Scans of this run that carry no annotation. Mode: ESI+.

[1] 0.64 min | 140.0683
# dominant (25-100%)
74.0967,140.0681
# minor (0-5%)
114.0890

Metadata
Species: Bacteroides thetaiotaomicron
Instrument: Q Exactive
Preparation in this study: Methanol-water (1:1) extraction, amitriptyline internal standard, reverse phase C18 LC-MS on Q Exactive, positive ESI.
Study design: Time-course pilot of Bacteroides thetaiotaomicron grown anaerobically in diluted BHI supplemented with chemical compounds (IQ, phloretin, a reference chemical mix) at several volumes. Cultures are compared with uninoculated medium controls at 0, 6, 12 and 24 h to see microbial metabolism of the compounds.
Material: culture supernatant
Time: 12 h
Treatment: reference chemical mix
Dose: 10 uL
Extract: methanol-water (1:1)
Strain: VPI-5482
Medium: diluted BHI
Setting: anaerobic
Method: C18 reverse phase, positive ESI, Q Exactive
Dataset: Bacteroides thetaiotaomicron
Repository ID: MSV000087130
